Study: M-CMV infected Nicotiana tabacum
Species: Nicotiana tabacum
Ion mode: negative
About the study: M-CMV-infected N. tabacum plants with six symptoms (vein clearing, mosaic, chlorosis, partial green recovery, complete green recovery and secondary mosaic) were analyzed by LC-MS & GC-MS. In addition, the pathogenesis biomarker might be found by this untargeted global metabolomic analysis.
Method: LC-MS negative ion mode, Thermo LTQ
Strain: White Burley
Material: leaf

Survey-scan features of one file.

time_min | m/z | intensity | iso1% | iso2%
1.64 | 666.3 | 1.9e3 | - | -
1.64 | 298.1 | 1.8e3 | - | -
1.64 | 305.0 | 9.3e2 | - | -
1.65 | 229.1 | 2.3e3 | - | -
1.65 | 337.2 | 1.2e3 | - | -
1.65 | 252.5 | 7.7e2 | - | -
1.66 | 110.1 | 1.3e3 | - | -
1.67 | 357.2 | 4.4e3 | 23 | -
1.67 | 231.1 | 3.9e3 | - | -
1.67 | 424.1 | 2.3e3 | - | -
1.67 | 420.3 | 1.0e3 | - | -
1.67 | 277.1 | 6.7e2 | - | -
1.68 | 266.1 | 1.7e3 | - | -
1.68 | 391.2 | 8.2e2 | - | -
1.69 | 309.0 | 5.0e3 | 17 | -
1.69 | 352.9 | 4.3e3 | 16 | -
1.69 | 154.1 | 2.4e3 | - | -
1.69 | 377.2 | 1.2e3 | - | -
1.69 | 417.3 | 1.1e3 | - | -
1.69 | 452.2 | 1.0e3 | - | -
1.70 | 369.1 | 4.5e3 | 21 | 12
1.70 | 301.0 | 2.3e3 | - | -
1.71 | 251.1 | 3.2e3 | 16 | -
1.71 | 244.1 | 2.3e3 | - | -
1.71 | 571.2 | 1.5e3 | 40 | -
1.71 | 304.2 | 1.4e3 | - | -
1.71 | 361.2 | 1.1e3 | - | -
1.71 | 384.2 | 9.0e2 | - | -
1.71 | 216.2 | 7.1e2 | - | -
1.72 | 367.1 | 2.2e3 | - | -
1.72 | 433.1 | 1.5e3 | 39 | -
1.72 | 352.2 | 1.7e3 | - | -
1.72 | 393.0 | 1.3e3 | 29 | -
1.72 | 368.1 | 9.1e2 | - | -
1.72 | 236.2 | 8.8e2 | - | -
1.72 | 353.2 | 8.2e2 | - | -
1.72 | 412.2 | 8.1e2 | 40 | -
1.72 | 661.2 | 6.7e2 | - | -
1.73 | 351.2 | 1.7e3 | - | -
1.73 | 419.2 | 1.3e3 | - | -
1.73 | 222.2 | 1.2e3 | - | -
1.73 | 272.2 | 1.1e3 | - | -
1.74 | 100.1 | 4.2e3 | - | -
1.74 | 355.0 | 3.0e3 | - | -
1.75 | 429.4 | 1.9e3 | - | -
1.75 | 293.2 | 1.7e3 | 28 | -
1.75 | 333.1 | 1.7e3 | - | -
1.75 | 246.1 | 1.5e3 | - | -
1.75 | 290.1 | 8.1e2 | - | -
1.75 | 401.2 | 7.0e2 | - | -
1.76 | 657.3 | 2.1e3 | - | -
1.76 | 403.2 | 1.3e3 | - | -
1.76 | 425.3 | 9.4e2 | - | -
1.76 | 463.4 | 6.9e2 | - | -
1.77 | 178.2 | 4.8e3 | - | -
1.77 | 372.2 | 2.9e3 | - | -
1.77 | 339.2 | 2.1e3 | 27 | -
1.77 | 263.1 | 5.6e3 | 22 | 11
1.77 | 385.1 | 2.5e3 | - | -
1.77 | 337.3 | 1.2e3 | - | -
1.77 | 278.6 | 9.1e2 | - | -
1.77 | 338.4 | 7.3e2 | - | -
1.78 | 447.2 | 2.2e3 | 28 | -
1.78 | 379.2 | 7.7e2 | - | -
1.79 | 233.1 | 3.7e3 | 13 | -
1.79 | 296.6 | 7.9e2 | - | -
1.80 | 335.2 | 1.8e3 | 38 | -
1.80 | 262.3 | 1.2e3 | - | -
1.80 | 285.1 | 1.1e3 | - | -
1.80 | 324.8 | 6.9e2 | - | -
1.80 | 414.2 | 6.8e2 | - | -
1.81 | 317.2 | 4.9e3 | - | -
1.81 | 318.6 | 2.5e3 | - | -
1.81 | 343.1 | 2.3e3 | - | -
1.81 | 258.1 | 2.6e3 | - | -
1.81 | 229.1 | 2.2e3 | - | -
1.81 | 361.2 | 1.4e3 | - | -
1.81 | 291.2 | 7.4e2 | - | -
1.81 | 347.1 | 7.1e2 | - | -
1.82 | 287.2 | 2.0e3 | - | -
1.82 | 389.1 | 1.0e3 | - | -
1.82 | 314.2 | 8.3e2 | - | -
1.83 | 572.3 | 1.5e3 | 33 | 17
1.85 | 473.3 | 1.1e3 | - | -
1.85 | 429.2 | 8.7e2 | - | -
1.85 | 296.2 | 6.7e2 | - | -
1.86 | 387.2 | 9.6e2 | - | -
1.86 | 401.1 | 7.8e2 | - | -
1.87 | 381.3 | 1.8e3 | - | -
1.87 | 196.1 | 9.6e2 | - | -
1.88 | 329.2 | 2.0e3 | - | -
1.88 | 303.1 | 1.0e3 | - | -
1.88 | 295.2 | 9.0e2 | - | -
1.88 | 335.1 | 6.9e2 | - | -
1.89 | 504.3 | 5.0e3 | 32 | -
1.89 | 155.1 | 2.6e3 | - | -
1.89 | 232.1 | 2.6e3 | - | -
1.89 | 311.2 | 1.2e3 | - | -
1.89 | 215.1 | 1.2e3 | - | -
1.89 | 156.1 | 9.6e2 | - | -
1.89 | 304.1 | 8.1e2 | - | -
1.90 | 405.3 | 1.9e3 | 12 | -
1.90 | 236.2 | 1.3e3 | - | -
1.91 | 433.1 | 5.5e3 | 19 | -
1.91 | 279.1 | 4.3e3 | 17 | -
1.91 | 230.1 | 3.6e3 | - | -
1.91 | 244.1 | 2.5e3 | - | -
1.91 | 385.3 | 2.3e3 | - | -
1.91 | 315.1 | 2.2e3 | - | -
1.91 | 345.2 | 2.1e3 | - | -
1.91 | 452.2 | 2.0e3 | 30 | -
1.91 | 343.2 | 2.0e3 | - | -
1.91 | 403.2 | 1.8e3 | 36 | -
1.91 | 218.0 | 1.8e3 | - | -
1.91 | 384.3 | 1.6e3 | - | -
1.91 | 383.3 | 1.5e3 | - | -
1.91 | 233.1 | 1.5e3 | - | -
1.91 | 399.1 | 1.4e3 | - | -
1.91 | 233.9 | 1.4e3 | - | -
1.91 | 539.6 | 1.4e3 | - | -
1.91 | 344.2 | 1.3e3 | - | -
1.91 | 386.3 | 1.1e3 | - | -
1.91 | 451.4 | 1.1e3 | - | -
1.91 | 400.3 | 1.0e3 | - | -
1.91 | 274.1 | 9.7e2 | - | -
1.91 | 366.4 | 9.3e2 | - | -
1.91 | 352.1 | 9.0e2 | - | -
1.91 | 365.2 | 7.7e2 | - | -
1.91 | 333.7 | 7.5e2 | - | -
1.91 | 398.3 | 6.8e2 | - | -
1.92 | 231.1 | 3.6e3 | - | -
1.92 | 358.1 | 3.0e3 | 34 | 9
1.92 | 240.1 | 2.9e3 | - | -
1.92 | 229.0 | 2.4e3 | - | -
1.92 | 382.3 | 2.1e3 | - | -
1.92 | 242.2 | 1.8e3 | - | -
1.92 | 509.2 | 1.6e3 | 28 | -
1.92 | 289.2 | 1.3e3 | - | -
1.92 | 228.1 | 1.3e3 | - | -
1.92 | 290.2 | 6.6e2 | - | -
1.93 | 307.1 | 5.8e3 | 19 | -
1.93 | 265.1 | 1.2e3 | - | -
1.94 | 270.1 | 4.8e3 | - | -
1.94 | 247.2 | 1.6e3 | - | -
1.94 | 314.7 | 8.5e2 | - | -
1.95 | 258.2 | 4.4e3 | - | -
1.95 | 222.1 | 2.3e3 | - | -
1.95 | 275.1 | 1.9e3 | 21 | -
1.95 | 236.1 | 1.6e3 | - | -
1.95 | 248.1 | 9.8e2 | - | -
1.95 | 226.1 | 8.6e2 | - | -
1.95 | 260.2 | 7.1e2 | - | -
1.95 | 245.1 | 2.7e3 | - | -
1.95 | 224.1 | 7.3e2 | - | -
1.95 | 551.3 | 7.2e2 | - | -
1.96 | 236.8 | 1.9e3 | - | -
1.96 | 399.0 | 1.5e3 | - | -
1.96 | 449.3 | 1.1e3 | - | -
1.96 | 326.0 | 7.6e2 | - | -
1.97 | 243.2 | 3.3e3 | - | -
1.97 | 244.3 | 1.1e3 | - | -
1.97 | 386.2 | 8.1e2 | - | -
1.98 | 265.2 | 2.9e3 | - | -
1.98 | 317.0 | 6.5e2 | - | -
1.99 | 331.1 | 2.9e3 | - | -
1.99 | 266.2 | 1.9e3 | - | -
1.99 | 335.1 | 1.3e3 | - | -
1.99 | 515.3 | 1.3e3 | 48 | -
1.99 | 419.2 | 8.8e2 | - | -
1.99 | 369.2 | 8.3e2 | - | -
1.99 | 327.1 | 6.1e3 | 23 | 23
1.99 | 546.4 | 1.1e3 | 42 | -
2.00 | 421.4 | 9.2e2 | - | -
2.01 | 408.0 | 7.0e2 | - | -
2.02 | 278.0 | 4.4e3 | - | -
2.02 | 504.2 | 1.6e3 | 42 | -
2.02 | 160.2 | 1.1e3 | - | -
2.02 | 431.3 | 1.1e3 | 31 | -
2.02 | 506.4 | 7.3e2 | - | -
2.02 | 276.9 | 6.6e2 | - | -
2.03 | 120.1 | 3.8e3 | - | -
2.03 | 481.3 | 2.0e3 | 25 | -
2.03 | 401.2 | 1.3e3 | 40 | -
2.03 | 325.2 | 7.3e2 | - | -
2.04 | 436.3 | 1.0e3 | - | -
2.04 | 275.1 | 9.5e2 | - | -
2.04 | 353.1 | 9.2e2 | 34 | -
2.04 | 592.1 | 6.8e2 | - | -
2.04 | 379.2 | 6.6e2 | - | -
2.04 | 345.2 | 1.3e3 | - | -
2.04 | 403.2 | 1.3e3 | - | -
2.04 | 511.3 | 1.1e3 | 40 | -
2.05 | 251.1 | 2.8e3 | 27 | -
2.05 | 277.1 | 9.1e2 | - | -
2.05 | 586.3 | 8.3e2 | - | -
2.05 | 460.2 | 7.1e2 | - | -
2.05 | 358.3 | 7.0e2 | - | -
2.06 | 286.2 | 1.9e3 | - | -
2.06 | 258.2 | 1.4e3 | - | -
2.06 | 287.1 | 1.2e3 | - | -
